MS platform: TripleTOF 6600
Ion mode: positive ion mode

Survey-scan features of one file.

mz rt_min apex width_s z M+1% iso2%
340.355 13.77 1.4e3 5 1 28 -
342.371 13.85 1.6e3 4 1 27 -
270.313 13.96 3.0e3 4 1 18 -
340.354 13.97 1.6e3 5 1 25 -
342.370 14.03 1.9e3 4 1 25 -
340.355 14.13 1.6e3 5 1 26 -
474.255 14.25 1.7e3 4 1 31 -
342.370 14.29 2.5e3 5 1 24 -
340.354 14.31 2.0e3 5 1 25 -
304.297 14.47 1.4e3 4 1 24 -
340.355 14.51 2.3e3 4 1 27 -
342.370 14.54 3.1e3 4 1 24 -
393.304 14.72 1.0e3 6 1 27 -
342.370 14.75 2.2e3 3 1 21 -
281.171 14.75 2.0e3 4 1 18 -
340.355 14.75 2.0e3 4 1 22 -
454.408 14.75 1.2e3 5 1 33 -
339.298 14.90 3.5e3 4 1 20 -
430.885 14.98 3.6e3 5 1 10 81
428.888 14.98 1.7e3 4 1 11 -
434.879 14.98 1.3e3 4 - - -
332.329 15.04 1.9e3 4 1 27 -
200.199 15.07 2.4e3 4 - - -
394.326 15.11 4.8e3 11 1 25 -
431.392 15.11 3.1e3 11 1 26 -
372.344 15.11 2.3e3 5 1 22 -
354.334 15.11 1.4e3 12 1 26 -
336.324 15.11 1.1e3 5 1 20 -
298.344 15.14 1.3e3 3 - - -
191.084 15.15 2.7e3 4 - - -
295.186 15.16 2.3e3 3 1 21 -
255.194 15.16 2.0e3 3 - - -
737.496 15.16 1.5e3 6 1 38 -
327.077 15.19 4.1e3 4 1 18 -
349.057 15.19 2.4e3 4 1 20 -
394.255 15.19 1.6e3 7 - - -
431.320 15.19 1.2e3 4 1 29 -
235.167 15.25 4.6e3 4 1 16 -
267.170 15.26 8.0e3 4 1 13 -
211.107 15.26 1.7e3 4 1 9 -
326.218 15.26 1.5e3 4 - - -
257.209 15.30 1.5e3 3 - - -
420.305 15.30 1.1e3 7 - - -
480.349 15.40 4.2e3 3 1 26 -
435.292 15.40 2.5e3 3 1 30 -
452.318 15.40 2.0e3 3 1 29 -
473.248 15.40 1.8e3 3 1 25 -
257.209 15.41 8.9e3 3 1 16 -
297.203 15.41 2.4e3 3 - - -
275.219 15.41 2.0e3 3 1 20 -
359.171 15.41 1.2e3 3 - - -
277.178 15.45 7.4e3 3 1 17 -
203.105 15.45 5.3e3 3 - - -
161.094 15.45 2.1e3 4 - - -
262.142 15.45 1.3e3 4 - - -
